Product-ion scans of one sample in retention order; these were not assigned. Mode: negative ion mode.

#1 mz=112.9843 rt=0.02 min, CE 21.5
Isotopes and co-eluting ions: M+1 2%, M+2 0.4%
**LARGE (above 40% of base peak)** 68.9942
**MEDIUM (10-40%)** 112.9842

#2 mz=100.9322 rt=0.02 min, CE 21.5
**LARGE (above 40% of base peak)** 100.9322
**SMALL (below 10%)** 70.0193, 70.0236, 83.9293

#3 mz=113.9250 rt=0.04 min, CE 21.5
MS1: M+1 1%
**LARGE (above 40% of base peak)** 113.9249
**MEDIUM (10-40%)** 97.9299
**SMALL (below 10%)** 68.9942, 69.9976

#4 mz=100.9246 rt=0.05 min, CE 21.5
**LARGE (above 40% of base peak)** 100.9246
**SMALL (below 10%)** 83.9295

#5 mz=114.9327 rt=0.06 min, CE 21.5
**LARGE (above 40% of base peak)** 99.9244, 114.9328
**SMALL (below 10%)** 68.9941, 97.9300

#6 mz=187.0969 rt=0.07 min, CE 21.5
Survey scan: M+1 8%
**LARGE (above 40% of base peak)** 125.0958, 187.0969
**MEDIUM (10-40%)** 113.9247
**SMALL (below 10%)** 97.9298, 98.9376, 99.9244, 115.9194, 116.9272, 158.8922, 159.8930

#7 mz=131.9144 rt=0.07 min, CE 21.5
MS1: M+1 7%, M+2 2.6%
**LARGE (above 40% of base peak)** 115.9194
**MEDIUM (10-40%)** 99.9243
**SMALL (below 10%)** 100.9322

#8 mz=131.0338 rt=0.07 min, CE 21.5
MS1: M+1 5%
**LARGE (above 40% of base peak)** 99.9244, 113.9249
**MEDIUM (10-40%)** 85.0644, 87.0438, 131.0336
**SMALL (below 10%)** 80.9549, 98.9383

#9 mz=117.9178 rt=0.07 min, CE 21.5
**LARGE (above 40% of base peak)** 99.9243, 117.9178
**MEDIUM (10-40%)** 100.9245, 101.9227
**SMALL (below 10%)** 71.0625

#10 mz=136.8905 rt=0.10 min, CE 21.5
**LARGE (above 40% of base peak)** 136.8905
**SMALL (below 10%)** 70.9002, 70.9044, 93.0328

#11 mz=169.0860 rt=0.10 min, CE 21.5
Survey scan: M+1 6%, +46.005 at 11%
**LARGE (above 40% of base peak)** 125.0959
**MEDIUM (10-40%)** 134.8932, 169.0860
**SMALL (below 10%)** 71.0489, 83.0488, 97.0646, 125.0593

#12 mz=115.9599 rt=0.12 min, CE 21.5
**LARGE (above 40% of base peak)** 99.9243
**MEDIUM (10-40%)** 70.0361
**SMALL (below 10%)** 115.9613

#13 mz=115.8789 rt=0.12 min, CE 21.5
**LARGE (above 40% of base peak)** 99.9243
**SMALL (below 10%)** 115.8815

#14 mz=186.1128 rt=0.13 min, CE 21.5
**LARGE (above 40% of base peak)** 125.0959, 186.1127
**SMALL (below 10%)** 81.9301, 99.9243, 112.9945, 115.9193, 116.9273

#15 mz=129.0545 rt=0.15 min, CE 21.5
**LARGE (above 40% of base peak)** 71.0309, 71.0350, 85.0280, 99.9244
**MEDIUM (10-40%)** 84.9374, 84.9672, 97.9295, 101.0233, 129.0549

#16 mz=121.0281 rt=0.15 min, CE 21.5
**LARGE (above 40% of base peak)** 121.0282
**MEDIUM (10-40%)** 70.9253
**SMALL (below 10%)** 57.9503, 94.0284, 100.9244

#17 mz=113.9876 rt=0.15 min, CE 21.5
**LARGE (above 40% of base peak)** 68.9942, 69.9977, 97.9298
**SMALL (below 10%)** 71.0487, 100.0502, 113.9875

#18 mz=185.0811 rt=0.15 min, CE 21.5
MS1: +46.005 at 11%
**LARGE (above 40% of base peak)** 141.0909, 185.0812
**MEDIUM (10-40%)** 99.9245, 116.9272, 123.0802, 125.0957, 140.8989, 156.8931
**SMALL (below 10%)** 127.8876

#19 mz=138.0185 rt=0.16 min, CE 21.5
**LARGE (above 40% of base peak)** 138.0185
**SMALL (below 10%)** 50.0086, 92.9311, 99.9246, 108.0204, 109.9277, 111.0072

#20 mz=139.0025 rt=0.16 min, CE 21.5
**LARGE (above 40% of base peak)** 111.0074, 139.0023
**MEDIUM (10-40%)** 93.9106

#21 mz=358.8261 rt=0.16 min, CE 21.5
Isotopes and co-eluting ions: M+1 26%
**LARGE (above 40% of base peak)** 199.8504
**SMALL (below 10%)** 62.1694, 71.2080, 71.2131, 71.2163, 300.7854

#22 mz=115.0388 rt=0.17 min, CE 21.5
**LARGE (above 40% of base peak)** 99.9244
**SMALL (below 10%)** 68.9941, 97.9300

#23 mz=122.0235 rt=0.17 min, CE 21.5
**LARGE (above 40% of base peak)** 122.0235
**MEDIUM (10-40%)** 94.0281
**SMALL (below 10%)** 83.8793

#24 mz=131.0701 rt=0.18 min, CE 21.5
**LARGE (above 40% of base peak)** 99.9244, 113.9249
**MEDIUM (10-40%)** 85.0645, 87.0435, 131.0700
**SMALL (below 10%)** 82.8783, 98.9375

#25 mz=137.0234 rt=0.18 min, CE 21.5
**LARGE (above 40% of base peak)** 93.0331, 137.0231
**MEDIUM (10-40%)** 60.0416, 77.0259, 99.9242, 107.0060

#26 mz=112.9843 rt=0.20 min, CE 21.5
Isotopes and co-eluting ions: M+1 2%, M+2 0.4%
**LARGE (above 40% of base peak)** 68.9943
**SMALL (below 10%)** 112.9843

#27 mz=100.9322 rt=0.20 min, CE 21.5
**LARGE (above 40% of base peak)** 100.9322
**SMALL (below 10%)** 83.9291

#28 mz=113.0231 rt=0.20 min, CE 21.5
**LARGE (above 40% of base peak)** 68.9943

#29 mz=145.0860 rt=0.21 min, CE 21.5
**LARGE (above 40% of base peak)** 100.9322, 115.9194
**MEDIUM (10-40%)** 99.9243
**SMALL (below 10%)** 101.9324, 116.9195, 116.9273

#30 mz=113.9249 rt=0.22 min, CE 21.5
**LARGE (above 40% of base peak)** 113.9249
**MEDIUM (10-40%)** 97.9298
**SMALL (below 10%)** 68.9943, 69.9976, 78.8790

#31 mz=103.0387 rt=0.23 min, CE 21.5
**LARGE (above 40% of base peak)** 100.9245
**MEDIUM (10-40%)** 57.0330, 99.9241, 103.0387

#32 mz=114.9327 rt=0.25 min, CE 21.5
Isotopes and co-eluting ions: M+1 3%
**LARGE (above 40% of base peak)** 99.9243, 114.9327
**SMALL (below 10%)** 68.9942, 97.9300

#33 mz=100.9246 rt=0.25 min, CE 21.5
**LARGE (above 40% of base peak)** 100.9246
**SMALL (below 10%)** 83.9291

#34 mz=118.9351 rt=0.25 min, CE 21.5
**LARGE (above 40% of base peak)** 99.9247, 100.9245, 101.9228
**MEDIUM (10-40%)** 101.9286

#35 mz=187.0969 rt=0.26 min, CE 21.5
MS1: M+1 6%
**LARGE (above 40% of base peak)** 125.0958, 187.0969
**SMALL (below 10%)** 99.9241, 113.9249, 115.9195, 126.0992, 142.8968, 142.9127, 158.8919, 159.8929

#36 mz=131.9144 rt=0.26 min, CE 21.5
**LARGE (above 40% of base peak)** 115.9193
**SMALL (below 10%)** 70.4481, 99.9244, 100.9322

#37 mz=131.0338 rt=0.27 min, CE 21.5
**LARGE (above 40% of base peak)** 113.9248
**MEDIUM (10-40%)** 87.0438, 99.9242, 131.0336
**SMALL (below 10%)** 80.8732, 85.0645, 98.9376, 113.0235, 126.1702

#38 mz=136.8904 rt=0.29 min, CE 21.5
**LARGE (above 40% of base peak)** 136.8905
**SMALL (below 10%)** 70.9021, 93.0330

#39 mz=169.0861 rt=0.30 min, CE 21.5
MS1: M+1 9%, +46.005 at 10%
**LARGE (above 40% of base peak)** 125.0958
**MEDIUM (10-40%)** 134.8931, 169.0858
**SMALL (below 10%)** 71.0487, 97.0644, 115.9734, 119.8993, 125.0594

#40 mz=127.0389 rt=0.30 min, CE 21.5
**LARGE (above 40% of base peak)** 83.0487, 97.0456, 127.0388
**MEDIUM (10-40%)** 119.1319

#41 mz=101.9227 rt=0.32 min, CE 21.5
**LARGE (above 40% of base peak)** 99.9244, 101.9226
**SMALL (below 10%)** 70.8890

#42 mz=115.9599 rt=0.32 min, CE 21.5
**LARGE (above 40% of base peak)** 99.9243
**SMALL (below 10%)** 115.9590

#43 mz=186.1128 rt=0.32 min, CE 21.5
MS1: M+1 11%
**LARGE (above 40% of base peak)** 125.0958, 186.1127
**SMALL (below 10%)** 57.0538, 99.9245, 142.1231, 142.8979, 158.8930, 179.1492

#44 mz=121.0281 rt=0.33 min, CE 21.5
**LARGE (above 40% of base peak)** 121.0282
**MEDIUM (10-40%)** 70.9248
**SMALL (below 10%)** 70.9276, 94.0283, 106.9793

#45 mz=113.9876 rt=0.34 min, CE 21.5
**LARGE (above 40% of base peak)** 68.9942, 69.9976, 97.9298
**MEDIUM (10-40%)** 113.9879
**SMALL (below 10%)** 56.9839, 95.0464

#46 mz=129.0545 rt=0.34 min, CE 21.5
**LARGE (above 40% of base peak)** 70.8887, 85.0280, 99.9244
**MEDIUM (10-40%)** 70.8922, 84.9372, 84.9838

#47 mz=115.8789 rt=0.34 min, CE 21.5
**LARGE (above 40% of base peak)** 99.9243
**SMALL (below 10%)** 70.5410

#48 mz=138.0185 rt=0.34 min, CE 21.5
**LARGE (above 40% of base peak)** 138.0184
**MEDIUM (10-40%)** 108.0207
**SMALL (below 10%)** 92.1096, 99.9240

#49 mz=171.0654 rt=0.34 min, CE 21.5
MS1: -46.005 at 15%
**LARGE (above 40% of base peak)** 127.0750
**MEDIUM (10-40%)** 114.9327, 127.1115, 171.0656
**SMALL (below 10%)** 88.0833, 109.0643, 111.9106, 136.8906

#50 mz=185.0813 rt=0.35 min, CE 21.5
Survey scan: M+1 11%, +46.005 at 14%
**LARGE (above 40% of base peak)** 141.0910, 185.0810
**MEDIUM (10-40%)** 97.0645, 99.9245, 125.0958, 140.8987, 156.8940
**SMALL (below 10%)** 83.0483, 109.9571

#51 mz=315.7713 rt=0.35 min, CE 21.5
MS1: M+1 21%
**LARGE (above 40% of base peak)** 283.7813
**MEDIUM (10-40%)** 70.8349
**SMALL (below 10%)** 52.4560, 96.8522, 102.6490, 110.8241, 207.4431, 225.4400, 239.1885

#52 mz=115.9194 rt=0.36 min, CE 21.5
**LARGE (above 40% of base peak)** 115.9194
**MEDIUM (10-40%)** 99.9243

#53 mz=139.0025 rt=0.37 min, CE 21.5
**LARGE (above 40% of base peak)** 111.0076, 139.0027
**MEDIUM (10-40%)** 61.9740, 63.0504, 81.0685

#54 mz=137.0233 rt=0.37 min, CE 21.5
**LARGE (above 40% of base peak)** 93.0330, 137.0231
**MEDIUM (10-40%)** 53.0096, 86.9649, 112.0411

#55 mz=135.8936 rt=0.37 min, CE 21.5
**LARGE (above 40% of base peak)** 135.8936
**MEDIUM (10-40%)** 99.9241
**SMALL (below 10%)** 82.0342, 94.0611

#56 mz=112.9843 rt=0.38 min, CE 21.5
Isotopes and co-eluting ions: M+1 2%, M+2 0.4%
**LARGE (above 40% of base peak)** 68.9942
**SMALL (below 10%)** 112.9842

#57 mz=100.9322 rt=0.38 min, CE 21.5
**LARGE (above 40% of base peak)** 100.9322
**MEDIUM (10-40%)** 99.9244, 100.9246
**SMALL (below 10%)** 100.8985, 100.9626, 101.0229

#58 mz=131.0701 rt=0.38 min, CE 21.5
**LARGE (above 40% of base peak)** 99.9244, 113.9249
**MEDIUM (10-40%)** 70.9034, 87.0435, 131.0701
**SMALL (below 10%)** 85.0645, 109.0250

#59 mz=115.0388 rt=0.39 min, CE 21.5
**LARGE (above 40% of base peak)** 99.9243
**SMALL (below 10%)** 68.9942, 97.9299

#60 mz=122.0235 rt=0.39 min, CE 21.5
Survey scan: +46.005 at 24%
**LARGE (above 40% of base peak)** 70.9423, 122.0235
**MEDIUM (10-40%)** 94.0283
**SMALL (below 10%)** 62.5430, 67.2551, 74.4776, 86.7040, 97.2177

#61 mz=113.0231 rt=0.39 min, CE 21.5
**LARGE (above 40% of base peak)** 68.9942

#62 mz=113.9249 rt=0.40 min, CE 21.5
**LARGE (above 40% of base peak)** 113.9249
**MEDIUM (10-40%)** 68.9942, 69.9976, 97.9298
**SMALL (below 10%)** 51.9817, 101.0117

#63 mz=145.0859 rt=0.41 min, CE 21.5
**LARGE (above 40% of base peak)** 100.9322, 115.9194
**MEDIUM (10-40%)** 116.9193
**SMALL (below 10%)** 99.9244, 101.9324, 116.9271

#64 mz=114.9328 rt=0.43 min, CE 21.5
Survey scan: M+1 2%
**LARGE (above 40% of base peak)** 99.9243, 114.9327
**SMALL (below 10%)** 68.9941, 71.0485, 97.9300

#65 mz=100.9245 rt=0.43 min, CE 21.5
**LARGE (above 40% of base peak)** 100.9246
**SMALL (below 10%)** 70.0262, 70.0305, 83.9294

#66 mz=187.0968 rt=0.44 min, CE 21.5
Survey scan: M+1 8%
**LARGE (above 40% of base peak)** 125.0959, 187.0968
**SMALL (below 10%)** 97.9299, 99.9243, 113.9247, 115.9195, 126.0990, 143.8983, 158.8919, 159.8929

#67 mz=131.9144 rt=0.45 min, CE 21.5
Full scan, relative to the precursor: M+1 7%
**LARGE (above 40% of base peak)** 115.9194
**MEDIUM (10-40%)** 99.9244
**SMALL (below 10%)** 100.9322

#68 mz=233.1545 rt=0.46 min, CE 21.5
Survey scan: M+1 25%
**LARGE (above 40% of base peak)** 233.1543
**SMALL (below 10%)** 99.0426, 101.9098, 188.9419, 216.9829

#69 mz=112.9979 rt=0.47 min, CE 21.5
**LARGE (above 40% of base peak)** 68.9942

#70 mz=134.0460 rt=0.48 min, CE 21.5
**LARGE (above 40% of base peak)** 116.9196
**MEDIUM (10-40%)** 117.9173, 134.0462
**SMALL (below 10%)** 101.9323

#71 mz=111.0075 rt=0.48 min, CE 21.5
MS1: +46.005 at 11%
**LARGE (above 40% of base peak)** 111.0075
**MEDIUM (10-40%)** 66.9476

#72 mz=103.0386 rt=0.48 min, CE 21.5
**LARGE (above 40% of base peak)** 100.9245
**MEDIUM (10-40%)** 57.0331, 99.9245, 103.0388
**SMALL (below 10%)** 95.1273

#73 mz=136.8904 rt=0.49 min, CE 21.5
**LARGE (above 40% of base peak)** 136.8905
**MEDIUM (10-40%)** 71.0994, 93.0333
**SMALL (below 10%)** 79.9237

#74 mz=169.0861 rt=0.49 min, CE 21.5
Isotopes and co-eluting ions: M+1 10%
**LARGE (above 40% of base peak)** 125.0958, 169.0860
**MEDIUM (10-40%)** 125.0597
**SMALL (below 10%)** 71.0486, 83.0487, 123.0798, 134.8938

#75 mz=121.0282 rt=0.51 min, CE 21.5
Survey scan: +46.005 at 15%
**LARGE (above 40% of base peak)** 121.0282
**MEDIUM (10-40%)** 70.6696
**SMALL (below 10%)** 58.8737, 60.2659, 72.1071, 94.0280, 97.2658

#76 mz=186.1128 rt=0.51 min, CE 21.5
**LARGE (above 40% of base peak)** 125.0959, 186.1126
**SMALL (below 10%)** 115.9186, 141.9039, 158.8919, 169.0856

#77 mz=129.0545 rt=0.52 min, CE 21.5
**LARGE (above 40% of base peak)** 70.9214, 70.9257, 85.0280, 99.9241, 129.0545
**MEDIUM (10-40%)** 84.9836, 86.9174, 101.0230, 120.9474

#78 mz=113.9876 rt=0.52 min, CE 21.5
**LARGE (above 40% of base peak)** 68.9942, 69.9976, 97.9298
**MEDIUM (10-40%)** 70.8840, 70.8884, 113.9874

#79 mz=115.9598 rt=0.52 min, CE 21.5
**LARGE (above 40% of base peak)** 99.9243
**SMALL (below 10%)** 70.9837, 115.9599

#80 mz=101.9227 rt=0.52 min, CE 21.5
**LARGE (above 40% of base peak)** 99.9243
**MEDIUM (10-40%)** 101.9228

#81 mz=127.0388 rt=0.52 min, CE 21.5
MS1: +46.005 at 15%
**LARGE (above 40% of base peak)** 83.0486, 127.0389
**MEDIUM (10-40%)** 84.9911

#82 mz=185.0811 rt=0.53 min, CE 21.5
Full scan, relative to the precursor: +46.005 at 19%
**LARGE (above 40% of base peak)** 141.0908, 185.0811
**MEDIUM (10-40%)** 99.9243, 116.9270, 123.0801, 125.0959, 140.8988, 156.8940
**SMALL (below 10%)** 50.9206, 67.0735

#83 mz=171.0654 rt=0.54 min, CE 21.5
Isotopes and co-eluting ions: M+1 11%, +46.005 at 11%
**LARGE (above 40% of base peak)** 70.8890, 127.0752
**MEDIUM (10-40%)** 97.9301, 127.1119, 171.0655
**SMALL (below 10%)** 52.0396, 113.9248, 115.9190, 134.8937

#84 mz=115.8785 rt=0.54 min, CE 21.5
**LARGE (above 40% of base peak)** 99.9243
**MEDIUM (10-40%)** 70.7100
**SMALL (below 10%)** 115.8778

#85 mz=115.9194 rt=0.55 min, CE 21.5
**LARGE (above 40% of base peak)** 115.9194
**MEDIUM (10-40%)** 99.9243

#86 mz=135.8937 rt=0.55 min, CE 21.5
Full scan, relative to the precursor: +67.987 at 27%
**LARGE (above 40% of base peak)** 135.8934
**MEDIUM (10-40%)** 71.1361
**SMALL (below 10%)** 58.3900, 61.2763, 61.5151, 67.6424, 88.1330, 99.9246

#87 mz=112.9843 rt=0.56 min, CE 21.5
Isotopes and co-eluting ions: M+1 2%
**LARGE (above 40% of base peak)** 68.9943
**MEDIUM (10-40%)** 112.9842

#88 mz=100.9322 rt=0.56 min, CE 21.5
**LARGE (above 40% of base peak)** 100.9246, 100.9322
**MEDIUM (10-40%)** 99.9243
**SMALL (below 10%)** 100.9024, 100.9648, 101.0230

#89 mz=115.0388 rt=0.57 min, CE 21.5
**LARGE (above 40% of base peak)** 99.9243
**SMALL (below 10%)** 68.9942, 97.9298

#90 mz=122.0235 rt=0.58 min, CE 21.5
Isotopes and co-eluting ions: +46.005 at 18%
**LARGE (above 40% of base peak)** 122.0235
**MEDIUM (10-40%)** 70.9397, 70.9438, 94.0283
**SMALL (below 10%)** 74.0851, 76.9138

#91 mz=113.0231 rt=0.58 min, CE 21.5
**LARGE (above 40% of base peak)** 68.9942

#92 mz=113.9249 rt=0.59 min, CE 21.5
**LARGE (above 40% of base peak)** 113.9249
**MEDIUM (10-40%)** 68.9942, 97.9299
**SMALL (below 10%)** 69.9976, 107.1211

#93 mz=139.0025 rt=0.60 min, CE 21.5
**LARGE (above 40% of base peak)** 111.0073, 139.0028
**MEDIUM (10-40%)** 95.0489

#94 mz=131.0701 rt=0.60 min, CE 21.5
**LARGE (above 40% of base peak)** 99.9244, 113.9249
**MEDIUM (10-40%)** 85.0644, 87.0436, 131.0704

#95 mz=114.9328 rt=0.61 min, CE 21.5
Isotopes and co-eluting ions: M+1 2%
**LARGE (above 40% of base peak)** 99.9244, 114.9327
**SMALL (below 10%)** 68.9943, 97.9298

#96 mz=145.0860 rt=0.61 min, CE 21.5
**LARGE (above 40% of base peak)** 100.9322, 115.9194
**MEDIUM (10-40%)** 116.9196
**SMALL (below 10%)** 99.9244, 101.0594, 101.9324, 116.9275

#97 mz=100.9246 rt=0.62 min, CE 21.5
**LARGE (above 40% of base peak)** 100.9246, 100.9322
**MEDIUM (10-40%)** 99.9243
**SMALL (below 10%)** 100.8941, 100.9666, 101.0227

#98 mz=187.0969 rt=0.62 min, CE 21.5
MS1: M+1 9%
**LARGE (above 40% of base peak)** 125.0959, 187.0969
**SMALL (below 10%)** 98.9376, 99.9241, 113.9249, 116.9273, 126.0991, 143.8976, 158.8920, 159.8927

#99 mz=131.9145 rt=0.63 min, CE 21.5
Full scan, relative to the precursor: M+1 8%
**LARGE (above 40% of base peak)** 115.9194
**SMALL (below 10%)** 99.9244, 100.9320

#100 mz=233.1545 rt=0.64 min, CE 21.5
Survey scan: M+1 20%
**LARGE (above 40% of base peak)** 233.1543
**SMALL (below 10%)** 83.0487, 119.0270, 188.9435

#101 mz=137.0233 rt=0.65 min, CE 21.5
**LARGE (above 40% of base peak)** 93.0330, 137.0231
**MEDIUM (10-40%)** 61.9344, 83.9106

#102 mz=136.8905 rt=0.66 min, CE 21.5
**LARGE (above 40% of base peak)** 136.8905
**SMALL (below 10%)** 93.0330, 93.0441, 95.0150

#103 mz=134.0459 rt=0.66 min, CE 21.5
**LARGE (above 40% of base peak)** 116.9194
**MEDIUM (10-40%)** 117.9172, 134.0460
**SMALL (below 10%)** 72.9831, 101.9322

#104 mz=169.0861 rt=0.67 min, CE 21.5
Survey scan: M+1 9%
**LARGE (above 40% of base peak)** 125.0959
**MEDIUM (10-40%)** 169.0860
**SMALL (below 10%)** 71.0488, 116.1101, 123.0806, 125.0594, 139.9322

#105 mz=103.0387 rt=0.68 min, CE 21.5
**LARGE (above 40% of base peak)** 57.0331, 100.9245
**MEDIUM (10-40%)** 59.0121, 99.9244, 103.0386

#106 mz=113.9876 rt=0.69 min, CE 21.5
**LARGE (above 40% of base peak)** 68.9943, 69.9977, 97.9298
**MEDIUM (10-40%)** 113.9877
**SMALL (below 10%)** 91.9869

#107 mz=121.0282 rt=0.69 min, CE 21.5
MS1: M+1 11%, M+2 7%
**LARGE (above 40% of base peak)** 121.0282
**MEDIUM (10-40%)** 94.0283
**SMALL (below 10%)** 51.9382, 100.9250

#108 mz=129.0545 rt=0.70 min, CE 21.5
**LARGE (above 40% of base peak)** 84.9838, 85.0280, 99.9243
**MEDIUM (10-40%)** 129.0543

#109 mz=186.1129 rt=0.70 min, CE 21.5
**LARGE (above 40% of base peak)** 125.0959, 186.1127
**MEDIUM (10-40%)** 70.9820
**SMALL (below 10%)** 67.0239, 98.1157, 141.9030, 142.0946, 142.8974, 158.8916

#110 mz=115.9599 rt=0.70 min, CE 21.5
**LARGE (above 40% of base peak)** 99.9243
**SMALL (below 10%)** 71.1777, 115.9603

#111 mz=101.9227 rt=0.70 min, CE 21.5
**LARGE (above 40% of base peak)** 99.9243
**MEDIUM (10-40%)** 101.9226

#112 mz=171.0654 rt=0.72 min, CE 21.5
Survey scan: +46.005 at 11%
**LARGE (above 40% of base peak)** 127.0751
**MEDIUM (10-40%)** 97.9296, 113.9250, 127.1115, 171.0653
**SMALL (below 10%)** 59.0124, 85.9702, 115.0409, 137.1650, 138.8287

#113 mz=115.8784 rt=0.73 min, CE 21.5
**LARGE (above 40% of base peak)** 99.9244

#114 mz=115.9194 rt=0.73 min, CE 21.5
**LARGE (above 40% of base peak)** 115.9194
**MEDIUM (10-40%)** 99.9243
**SMALL (below 10%)** 70.4463

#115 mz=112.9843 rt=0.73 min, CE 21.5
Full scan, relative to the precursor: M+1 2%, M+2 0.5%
**LARGE (above 40% of base peak)** 68.9943
**SMALL (below 10%)** 69.5937, 112.9843

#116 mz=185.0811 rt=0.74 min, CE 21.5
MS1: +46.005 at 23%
**LARGE (above 40% of base peak)** 141.0908, 156.8941, 185.0811
**MEDIUM (10-40%)** 99.9242, 123.0802, 125.0958, 140.8989
**SMALL (below 10%)** 115.8612, 116.9271, 117.9276

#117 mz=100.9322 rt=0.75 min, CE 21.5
**LARGE (above 40% of base peak)** 100.9246, 100.9322
**MEDIUM (10-40%)** 99.9243
**SMALL (below 10%)** 100.8982, 100.9626

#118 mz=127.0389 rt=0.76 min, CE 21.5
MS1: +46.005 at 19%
**LARGE (above 40% of base peak)** 83.0488
**MEDIUM (10-40%)** 66.9494, 127.0384

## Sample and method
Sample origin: Solanum lycopersicum
MS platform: Thermo Q Exactive Plus Orbitrap
Sample: treatment: hypoxia (48 h waterlogging); extract: isopropanol/chloroform/methanol lipid extraction; strain: Moneymaker; material: roots; method: C30 reversed phase, negative mode
Project: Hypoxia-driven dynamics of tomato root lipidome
